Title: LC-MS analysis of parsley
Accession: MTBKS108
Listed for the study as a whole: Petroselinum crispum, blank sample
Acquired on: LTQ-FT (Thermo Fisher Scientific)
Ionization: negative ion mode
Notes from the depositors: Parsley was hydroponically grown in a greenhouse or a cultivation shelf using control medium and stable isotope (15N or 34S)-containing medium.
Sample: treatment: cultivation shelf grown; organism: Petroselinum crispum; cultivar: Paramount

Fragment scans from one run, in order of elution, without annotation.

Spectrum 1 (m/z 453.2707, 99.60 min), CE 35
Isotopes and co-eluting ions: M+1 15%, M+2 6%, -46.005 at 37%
[407.333;100, 435.230;5]

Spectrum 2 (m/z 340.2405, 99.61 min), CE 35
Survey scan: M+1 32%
[120.918;2, 148.957;100, 162.060;3, 174.168;5, 183.083;7, 188.043;21, 189.084;8, 203.113;11, 256.152;27, 271.168;17, 272.271;5, 321.378;12, 322.309;7, 325.103;4]

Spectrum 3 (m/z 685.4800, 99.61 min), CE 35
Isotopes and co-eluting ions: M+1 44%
[255.315;33, 279.326;100, 417.423;1, 423.328;13, 431.185;1, 447.286;2, 583.537;2, 625.443;2, 641.447;5, 649.378;1, 665.052;1, 667.639;2, 668.617;3, 669.265;2]

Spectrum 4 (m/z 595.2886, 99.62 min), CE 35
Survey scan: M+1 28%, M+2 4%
[223.094;29, 241.011;74, 259.143;13, 315.168;100, 333.121;8, 527.291;25, 531.080;8, 549.308;6, 550.497;10, 551.581;13, 577.527;25, 578.392;10, 579.478;8, 580.368;5]

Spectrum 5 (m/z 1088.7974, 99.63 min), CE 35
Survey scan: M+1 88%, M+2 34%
[564.197;4, 712.730;5, 713.846;13, 741.632;7, 758.741;14, 759.642;10, 975.133;10, 981.163;5, 999.559;3, 1017.694;5, 1043.008;22, 1043.684;100, 1061.234;4, 1071.153;5]

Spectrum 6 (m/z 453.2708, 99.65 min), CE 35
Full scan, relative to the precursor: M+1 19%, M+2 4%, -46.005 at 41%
[407.342;100, 409.294;1, 435.043;4]

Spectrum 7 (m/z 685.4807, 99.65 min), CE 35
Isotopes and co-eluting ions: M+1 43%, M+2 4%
[255.227;27, 279.331;100, 405.472;4, 423.373;12, 447.360;2, 521.085;2, 625.142;1, 639.317;4, 648.950;2, 653.296;2, 667.225;3, 668.482;5, 669.249;2]

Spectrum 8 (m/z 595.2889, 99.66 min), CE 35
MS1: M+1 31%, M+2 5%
[223.062;43, 241.060;44, 279.312;33, 285.056;6, 315.162;100, 333.113;14, 530.968;9, 541.396;9, 550.776;7, 551.539;5, 563.404;5, 565.563;5, 576.542;13, 577.492;16]

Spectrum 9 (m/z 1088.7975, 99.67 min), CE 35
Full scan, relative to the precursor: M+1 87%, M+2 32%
[419.309;7, 641.658;5, 655.456;9, 713.599;17, 730.640;4, 758.265;14, 759.552;27, 815.357;8, 841.330;5, 1005.588;4, 1027.809;14, 1043.657;100, 1044.549;5, 1071.346;10]

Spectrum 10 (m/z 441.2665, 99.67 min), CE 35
[191.066;19, 242.870;19, 328.323;15, 353.318;27, 355.329;16, 372.457;14, 380.734;21, 389.249;80, 397.002;13, 399.197;100, 407.502;38, 424.688;13, 425.307;56, 439.471;14]

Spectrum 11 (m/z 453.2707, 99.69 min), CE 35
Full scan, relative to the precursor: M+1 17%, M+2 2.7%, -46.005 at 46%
[407.383;100, 435.190;5]

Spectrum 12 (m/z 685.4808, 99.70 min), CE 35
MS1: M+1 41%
[279.270;100, 314.038;1, 413.112;3, 415.074;1, 423.260;9, 431.250;1, 599.349;1, 601.169;2, 625.210;4, 640.304;1, 641.215;2, 667.042;3, 668.050;3, 669.098;1]

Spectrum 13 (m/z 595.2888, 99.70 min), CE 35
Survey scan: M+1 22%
[223.136;20, 240.999;61, 279.189;26, 286.852;6, 315.112;100, 333.142;20, 531.174;9, 549.435;8, 550.538;6, 551.628;5, 576.394;6, 577.332;18, 578.315;14, 579.594;14]

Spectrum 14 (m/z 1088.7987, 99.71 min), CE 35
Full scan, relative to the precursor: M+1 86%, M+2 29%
[556.566;3, 626.349;4, 681.452;5, 684.361;4, 712.612;3, 713.602;6, 758.353;10, 759.497;26, 790.501;5, 821.831;3, 1043.619;100, 1044.233;9, 1067.835;6, 1071.603;4]

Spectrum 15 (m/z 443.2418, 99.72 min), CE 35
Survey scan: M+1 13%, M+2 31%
[165.088;12, 193.194;12, 277.182;16, 353.405;36, 371.153;23, 382.414;11, 390.736;10, 398.275;14, 399.435;37, 407.395;100, 413.650;21, 415.397;20, 424.859;32, 425.506;31]

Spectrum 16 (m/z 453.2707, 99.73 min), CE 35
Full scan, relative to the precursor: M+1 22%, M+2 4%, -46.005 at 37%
[407.407;100, 435.072;4]

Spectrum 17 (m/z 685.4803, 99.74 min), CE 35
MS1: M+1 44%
[255.227;39, 279.243;100, 387.018;2, 405.213;1, 423.420;11, 447.259;4, 459.207;1, 623.409;1, 625.420;2, 639.195;5, 641.222;2, 667.201;5, 668.384;3, 670.418;2]

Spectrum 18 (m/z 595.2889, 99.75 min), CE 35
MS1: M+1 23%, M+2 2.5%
[223.067;34, 240.998;63, 259.045;5, 279.325;56, 315.108;100, 333.142;7, 527.471;9, 530.938;10, 541.222;5, 549.493;9, 551.480;6, 577.433;25, 579.218;10, 590.998;5]

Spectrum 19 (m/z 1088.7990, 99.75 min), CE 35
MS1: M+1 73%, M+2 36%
[694.011;2, 712.389;5, 741.749;3, 758.374;18, 759.383;20, 790.627;3, 815.145;2, 872.361;4, 887.085;2, 1043.628;100, 1044.329;3, 1045.560;4, 1063.534;3, 1070.152;4]

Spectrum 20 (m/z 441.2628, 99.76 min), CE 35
[295.167;9, 355.237;11, 363.708;15, 371.079;9, 384.351;8, 387.468;100, 389.340;11, 397.184;13, 398.833;37, 407.368;40, 415.467;23, 424.675;27, 425.390;58, 427.249;8]

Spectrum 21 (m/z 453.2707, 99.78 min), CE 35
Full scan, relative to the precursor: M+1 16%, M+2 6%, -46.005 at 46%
[407.333;100, 435.160;4]

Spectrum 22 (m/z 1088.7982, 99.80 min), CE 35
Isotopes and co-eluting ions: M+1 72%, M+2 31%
[683.552;3, 712.756;10, 714.031;6, 758.727;23, 759.572;24, 807.235;3, 829.768;4, 889.339;3, 1001.776;4, 1028.588;5, 1043.530;100, 1044.325;2, 1072.436;8, 1073.311;3]

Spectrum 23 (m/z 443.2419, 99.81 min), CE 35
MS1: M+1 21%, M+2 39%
[193.223;9, 292.998;12, 335.365;16, 369.394;10, 380.167;12, 383.668;10, 387.355;100, 388.440;14, 389.412;15, 396.948;13, 399.165;25, 407.391;33, 424.410;11, 425.262;52]

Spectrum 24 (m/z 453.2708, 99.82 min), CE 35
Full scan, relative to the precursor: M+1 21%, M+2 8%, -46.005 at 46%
[407.333;100, 435.094;6]

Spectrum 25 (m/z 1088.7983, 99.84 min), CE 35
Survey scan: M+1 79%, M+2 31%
[532.546;3, 712.295;4, 713.593;6, 730.674;2, 749.775;4, 758.379;27, 759.410;18, 790.899;4, 836.821;5, 961.857;7, 1042.046;7, 1043.577;100, 1044.292;4, 1061.433;9]

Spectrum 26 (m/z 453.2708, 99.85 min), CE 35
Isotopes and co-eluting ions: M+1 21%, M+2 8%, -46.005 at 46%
[407.340;12, 408.334;100, 435.816;5]

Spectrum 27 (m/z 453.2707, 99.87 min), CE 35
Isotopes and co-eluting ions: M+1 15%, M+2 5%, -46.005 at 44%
[407.357;100, 435.277;4]

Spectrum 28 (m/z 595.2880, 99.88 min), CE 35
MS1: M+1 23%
[223.052;30, 241.060;72, 279.302;59, 315.189;100, 333.193;7, 340.795;17, 381.260;8, 415.379;11, 535.553;10, 549.221;9, 576.634;27, 577.612;16, 578.573;21, 579.525;19]

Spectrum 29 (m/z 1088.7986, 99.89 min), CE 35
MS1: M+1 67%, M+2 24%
[422.398;4, 445.417;6, 713.541;4, 715.881;2, 741.306;3, 758.426;21, 759.576;29, 777.292;3, 779.703;2, 900.899;2, 1042.776;19, 1043.535;100, 1071.190;2, 1072.039;8]

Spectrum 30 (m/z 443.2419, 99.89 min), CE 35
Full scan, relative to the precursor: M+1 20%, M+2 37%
[145.123;17, 145.846;16, 275.013;21, 277.305;19, 337.192;14, 353.386;17, 369.404;17, 371.432;15, 374.756;13, 387.457;100, 399.182;48, 407.135;41, 415.114;21, 425.392;100]

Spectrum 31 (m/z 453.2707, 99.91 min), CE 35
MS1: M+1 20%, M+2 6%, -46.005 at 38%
[407.339;100, 435.073;4]

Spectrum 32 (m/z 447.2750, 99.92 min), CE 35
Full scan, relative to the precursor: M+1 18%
[131.917;2, 159.995;3, 174.996;22, 193.039;1, 347.318;18, 371.460;1, 389.370;7, 415.320;100, 429.368;5]

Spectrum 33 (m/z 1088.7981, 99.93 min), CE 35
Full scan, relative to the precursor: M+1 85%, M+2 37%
[697.891;2, 712.680;3, 727.472;3, 741.689;3, 758.092;2, 759.541;20, 774.962;2, 777.877;2, 885.407;5, 940.016;2, 1015.611;3, 1042.648;3, 1043.610;100, 1071.466;20]

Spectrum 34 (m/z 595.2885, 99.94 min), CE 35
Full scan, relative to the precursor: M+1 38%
[223.059;23, 241.026;55, 279.327;28, 315.084;100, 333.241;19, 341.218;8, 506.453;9, 541.192;6, 549.218;6, 551.495;10, 563.605;8, 577.455;44, 578.603;15, 589.365;7]

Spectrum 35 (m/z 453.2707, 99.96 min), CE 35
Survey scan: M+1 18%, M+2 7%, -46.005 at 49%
[407.335;100, 435.140;3]

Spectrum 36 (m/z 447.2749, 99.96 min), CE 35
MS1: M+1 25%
[132.021;1, 159.999;5, 175.060;23, 193.028;1, 347.335;14, 389.329;4, 415.326;100, 416.309;3, 429.466;4]

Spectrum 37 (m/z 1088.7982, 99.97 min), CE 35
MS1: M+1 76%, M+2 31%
[713.554;15, 741.617;4, 758.448;11, 759.250;12, 759.893;11, 777.415;3, 789.638;6, 817.258;3, 836.887;6, 914.467;6, 1008.619;2, 1043.108;13, 1043.729;100, 1045.230;4]

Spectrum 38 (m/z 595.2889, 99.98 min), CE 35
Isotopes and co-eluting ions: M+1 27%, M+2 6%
[223.120;18, 240.968;69, 315.110;100, 333.103;9, 342.091;6, 527.385;15, 530.987;13, 533.629;5, 541.298;15, 550.111;14, 551.489;15, 577.442;24, 578.363;12, 579.457;8]

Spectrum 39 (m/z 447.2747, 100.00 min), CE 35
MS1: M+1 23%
[131.996;2, 160.037;5, 175.072;20, 347.372;15, 389.417;4, 415.338;100, 416.380;3, 429.456;2]

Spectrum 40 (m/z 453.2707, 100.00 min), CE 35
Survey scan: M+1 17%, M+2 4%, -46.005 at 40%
[407.321;100, 435.028;4]

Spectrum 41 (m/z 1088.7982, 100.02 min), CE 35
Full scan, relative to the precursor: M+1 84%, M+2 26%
[469.290;4, 713.129;4, 713.732;15, 732.073;4, 758.612;21, 759.473;24, 893.722;3, 929.934;4, 980.927;3, 1007.909;9, 1036.197;4, 1043.059;7, 1043.774;100, 1071.425;10]

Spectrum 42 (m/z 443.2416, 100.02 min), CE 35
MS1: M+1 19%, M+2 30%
[259.318;15, 276.954;14, 313.371;12, 331.713;13, 339.314;20, 353.120;23, 355.360;14, 387.362;100, 389.450;44, 399.429;34, 407.465;16, 424.832;33, 425.433;66, 427.489;19]

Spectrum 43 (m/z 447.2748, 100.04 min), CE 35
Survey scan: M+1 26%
[131.971;1, 159.944;4, 175.060;21, 192.951;1, 271.241;2, 347.426;13, 371.305;1, 415.339;100, 416.398;3, 429.287;3]

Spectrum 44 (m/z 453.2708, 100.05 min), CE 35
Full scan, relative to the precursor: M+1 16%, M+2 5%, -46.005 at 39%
[407.357;100, 435.100;5]

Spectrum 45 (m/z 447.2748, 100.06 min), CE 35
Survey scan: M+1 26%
[131.977;2, 160.020;6, 160.890;1, 174.988;22, 175.997;6, 193.071;2, 271.268;2, 347.351;13, 348.378;11, 415.327;100, 416.342;71, 429.395;2, 430.465;2, 431.387;2]

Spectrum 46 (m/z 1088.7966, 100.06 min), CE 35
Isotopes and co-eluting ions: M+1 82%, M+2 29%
[701.638;3, 712.227;5, 713.682;10, 741.631;7, 745.349;3, 758.768;25, 759.647;31, 789.878;4, 809.546;3, 840.763;6, 981.712;3, 995.192;6, 1042.562;23, 1043.794;100]

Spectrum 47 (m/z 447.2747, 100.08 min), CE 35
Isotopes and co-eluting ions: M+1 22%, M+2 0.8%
[131.965;1, 160.001;4, 174.974;19, 193.007;1, 271.245;2, 389.478;1, 415.352;100, 416.355;3, 429.333;2]

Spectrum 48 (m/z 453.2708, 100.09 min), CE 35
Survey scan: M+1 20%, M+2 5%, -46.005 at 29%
[407.324;100, 435.043;4]

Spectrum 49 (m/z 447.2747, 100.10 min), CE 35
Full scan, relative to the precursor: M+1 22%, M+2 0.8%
[131.945;2, 159.933;7, 175.001;19, 176.079;3, 193.043;2, 271.300;1, 347.322;14, 348.408;5, 415.365;100, 416.348;36, 429.329;2, 430.295;1, 431.373;1]

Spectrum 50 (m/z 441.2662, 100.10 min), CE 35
[237.111;7, 293.163;9, 351.333;13, 353.393;7, 357.203;12, 369.436;100, 381.269;8, 387.370;50, 389.242;11, 399.406;52, 407.477;20, 424.434;14, 425.303;31, 431.947;11]

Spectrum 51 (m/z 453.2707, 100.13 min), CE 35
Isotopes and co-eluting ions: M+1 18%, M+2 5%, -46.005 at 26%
[407.327;100, 435.277;5]

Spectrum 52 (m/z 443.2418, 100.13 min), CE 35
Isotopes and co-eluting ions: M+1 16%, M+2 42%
[307.369;50, 351.344;57, 353.380;20, 355.195;16, 381.314;26, 387.400;100, 389.318;42, 396.904;13, 398.352;11, 399.342;43, 402.007;10, 413.215;15, 415.499;17, 425.520;30]

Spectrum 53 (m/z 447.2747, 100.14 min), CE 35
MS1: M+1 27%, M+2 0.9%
[160.063;5, 174.984;20, 176.023;3, 193.053;2, 271.303;1, 347.355;14, 415.367;100, 416.349;34, 429.364;3, 431.344;2]

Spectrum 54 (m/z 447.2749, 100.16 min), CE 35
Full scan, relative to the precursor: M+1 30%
[132.026;1, 159.942;4, 175.046;21, 347.330;14, 389.340;3, 415.361;100, 416.349;2, 429.379;3]

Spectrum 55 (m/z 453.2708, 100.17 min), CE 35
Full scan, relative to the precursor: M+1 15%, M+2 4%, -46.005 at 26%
[407.337;100, 435.169;5]

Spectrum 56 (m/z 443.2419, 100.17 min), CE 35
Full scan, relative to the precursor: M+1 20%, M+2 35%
[307.366;11, 343.257;4, 351.392;20, 353.430;8, 357.358;2, 369.439;100, 387.337;17, 389.361;5, 397.223;5, 398.077;2, 399.350;17, 407.324;10, 424.371;7, 425.414;13]

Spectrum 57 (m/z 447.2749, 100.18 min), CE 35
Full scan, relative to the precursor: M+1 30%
[132.010;2, 159.966;6, 174.971;23, 176.054;3, 193.108;1, 271.341;2, 347.374;16, 403.391;1, 415.385;100, 416.465;37, 429.410;2, 430.334;2, 431.330;3]

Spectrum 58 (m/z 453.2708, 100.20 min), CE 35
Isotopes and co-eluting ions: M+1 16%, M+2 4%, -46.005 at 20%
[407.341;100, 435.219;4]

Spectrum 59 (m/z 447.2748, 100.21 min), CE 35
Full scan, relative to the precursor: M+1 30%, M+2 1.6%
[131.976;2, 160.037;4, 174.986;20, 193.032;1, 347.322;16, 389.424;3, 415.333;100, 416.500;1, 429.358;4]

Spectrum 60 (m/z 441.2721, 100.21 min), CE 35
[145.050;10, 293.106;13, 307.301;42, 337.403;8, 351.403;100, 353.385;11, 381.409;9, 389.381;10, 396.736;9, 398.677;10, 399.341;44, 407.383;34, 424.779;19, 425.416;24]

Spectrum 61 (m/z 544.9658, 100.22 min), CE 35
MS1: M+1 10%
[269.171;2, 326.320;1, 341.420;1, 456.682;1, 470.202;1, 481.076;100, 483.590;1, 490.770;2, 499.269;6, 500.361;13, 501.452;7, 514.216;1, 526.189;4, 527.478;2]

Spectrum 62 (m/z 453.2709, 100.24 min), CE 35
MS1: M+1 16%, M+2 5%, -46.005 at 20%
[407.321;100, 435.177;4]

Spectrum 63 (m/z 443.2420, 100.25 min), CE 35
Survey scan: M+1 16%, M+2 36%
[145.025;2, 259.108;2, 351.385;20, 353.278;6, 355.441;2, 369.371;100, 381.343;3, 387.426;11, 389.460;3, 398.258;2, 399.308;8, 406.956;2, 424.503;2, 425.378;7]

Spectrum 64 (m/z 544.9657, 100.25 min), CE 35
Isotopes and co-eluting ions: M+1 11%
[269.147;2, 481.017;100, 491.330;2, 498.255;1, 499.308;3, 500.293;6, 501.320;4, 515.949;1, 526.467;3, 527.525;2]

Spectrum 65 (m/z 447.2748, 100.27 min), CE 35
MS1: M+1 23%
[131.994;1, 159.999;5, 174.996;23, 192.981;1, 271.107;2, 347.400;15, 389.373;9, 403.355;5, 405.472;2, 415.366;100, 416.302;2, 429.454;6, 431.369;2]

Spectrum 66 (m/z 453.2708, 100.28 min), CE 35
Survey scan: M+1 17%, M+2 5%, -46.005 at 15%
[407.348;100, 434.991;4]

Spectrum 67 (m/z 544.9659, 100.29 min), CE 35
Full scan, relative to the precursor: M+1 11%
[269.136;2, 400.324;1, 481.125;100, 499.213;5, 500.272;8, 501.297;2, 526.424;3, 527.415;3]

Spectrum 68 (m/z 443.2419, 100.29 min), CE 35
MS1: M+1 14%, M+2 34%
[219.136;2, 259.253;2, 277.145;2, 293.138;3, 343.234;4, 351.426;13, 353.297;7, 355.233;2, 369.408;100, 387.303;13, 389.202;3, 399.493;8, 407.389;12, 425.263;11]

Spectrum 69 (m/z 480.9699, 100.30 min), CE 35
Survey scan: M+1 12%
[168.959;27, 218.975;30, 231.093;6, 280.996;100, 331.095;65, 417.681;6, 434.447;41, 435.481;9, 436.440;7, 437.270;13, 449.482;21, 453.437;6, 462.448;13, 463.461;16]

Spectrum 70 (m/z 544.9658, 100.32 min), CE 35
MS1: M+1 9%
[269.126;2, 481.047;100, 499.320;3, 500.347;6, 526.537;1, 527.374;2]

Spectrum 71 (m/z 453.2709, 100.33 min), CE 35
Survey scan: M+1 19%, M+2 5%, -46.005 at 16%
[407.343;100, 435.121;3]

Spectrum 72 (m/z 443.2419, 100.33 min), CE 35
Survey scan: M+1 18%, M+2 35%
[277.094;7, 292.902;5, 351.376;18, 355.392;5, 369.332;100, 371.196;5, 381.239;9, 387.367;22, 398.277;7, 399.431;21, 406.428;4, 407.379;18, 424.335;6, 425.274;26]

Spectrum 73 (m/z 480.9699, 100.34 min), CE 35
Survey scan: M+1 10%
[168.976;41, 219.048;28, 230.997;4, 281.066;100, 282.021;4, 331.119;68, 393.181;4, 434.372;25, 435.307;9, 437.284;9, 449.415;12, 462.286;15, 463.393;21, 464.475;4]

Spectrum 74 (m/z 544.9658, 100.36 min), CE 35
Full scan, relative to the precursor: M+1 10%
[481.047;100, 499.383;2, 500.378;4, 501.370;2, 527.333;2]

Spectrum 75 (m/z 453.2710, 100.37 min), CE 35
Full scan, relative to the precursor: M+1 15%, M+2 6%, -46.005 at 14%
[407.322;100, 435.021;4]

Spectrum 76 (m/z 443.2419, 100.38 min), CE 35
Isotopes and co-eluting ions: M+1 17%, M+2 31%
[259.157;7, 276.194;7, 324.187;7, 351.348;24, 369.415;100, 370.794;7, 387.367;54, 389.258;21, 398.292;22, 399.338;39, 407.416;53, 415.396;7, 424.159;21, 425.351;41]

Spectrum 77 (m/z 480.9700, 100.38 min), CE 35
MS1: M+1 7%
[169.039;46, 219.047;29, 231.055;7, 255.307;4, 281.023;100, 331.091;92, 419.195;4, 434.460;22, 435.424;7, 436.445;11, 437.426;6, 449.456;13, 462.344;6, 463.400;19]

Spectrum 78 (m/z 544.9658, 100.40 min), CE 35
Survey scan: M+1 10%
[481.033;100, 499.444;2, 500.467;3]

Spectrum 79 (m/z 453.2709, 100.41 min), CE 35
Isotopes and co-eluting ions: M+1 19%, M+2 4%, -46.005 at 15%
[407.352;100, 435.289;4]

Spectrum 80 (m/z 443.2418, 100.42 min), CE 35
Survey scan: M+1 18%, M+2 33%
[273.185;18, 276.982;24, 339.314;20, 351.403;14, 353.353;35, 355.322;15, 369.421;63, 371.345;13, 379.431;16, 387.445;100, 389.311;25, 399.356;57, 415.259;14, 425.492;45]

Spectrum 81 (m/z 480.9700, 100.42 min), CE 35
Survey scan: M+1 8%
[169.023;32, 219.011;26, 230.898;3, 280.982;100, 282.150;4, 331.054;65, 433.954;7, 435.492;6, 437.320;5, 449.410;6, 462.469;3, 463.409;9, 465.461;2, 478.517;3]

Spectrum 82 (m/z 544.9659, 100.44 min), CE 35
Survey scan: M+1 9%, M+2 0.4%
[481.020;100]

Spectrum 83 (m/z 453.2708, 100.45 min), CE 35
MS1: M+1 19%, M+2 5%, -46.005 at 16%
[407.346;100, 435.053;4]

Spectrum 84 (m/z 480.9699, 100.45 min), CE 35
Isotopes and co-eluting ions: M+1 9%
[168.970;42, 212.978;3, 219.078;29, 230.958;6, 269.103;4, 281.021;100, 308.903;4, 331.132;66, 332.049;4, 413.125;3, 433.525;3, 434.507;28, 435.376;19, 463.250;24]

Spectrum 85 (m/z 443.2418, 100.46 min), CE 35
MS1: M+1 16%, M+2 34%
[277.280;15, 293.140;15, 297.359;10, 353.409;48, 355.441;14, 387.327;100, 388.417;14, 389.653;12, 398.358;21, 399.329;67, 407.336;67, 415.444;12, 424.672;33, 425.408;27]

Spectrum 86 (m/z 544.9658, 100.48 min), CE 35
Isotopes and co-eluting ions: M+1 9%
[481.018;100, 500.257;1]

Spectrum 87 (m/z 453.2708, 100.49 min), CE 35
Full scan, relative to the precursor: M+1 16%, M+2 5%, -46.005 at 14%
[407.335;100, 435.127;4]

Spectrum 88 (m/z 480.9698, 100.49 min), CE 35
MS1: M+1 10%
[168.984;43, 197.024;2, 219.024;25, 231.173;2, 280.987;100, 331.126;64, 332.100;4, 434.458;14, 435.414;5, 437.498;4, 449.331;4, 450.169;2, 461.041;3, 463.556;12]

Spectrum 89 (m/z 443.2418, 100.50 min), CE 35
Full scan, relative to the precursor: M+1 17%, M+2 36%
[277.227;30, 307.260;12, 335.253;15, 337.287;21, 353.078;27, 369.308;27, 387.328;100, 389.389;14, 397.310;17, 398.285;13, 407.275;76, 415.454;23, 424.347;33, 425.314;47]

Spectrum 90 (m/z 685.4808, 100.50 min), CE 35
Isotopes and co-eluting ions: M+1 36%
[255.296;30, 279.301;100, 423.389;14, 447.389;1, 523.376;1, 525.981;1, 538.689;2, 583.554;1, 649.168;1, 667.003;1, 667.661;2]

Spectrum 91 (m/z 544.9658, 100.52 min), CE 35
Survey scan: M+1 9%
[481.143;100]
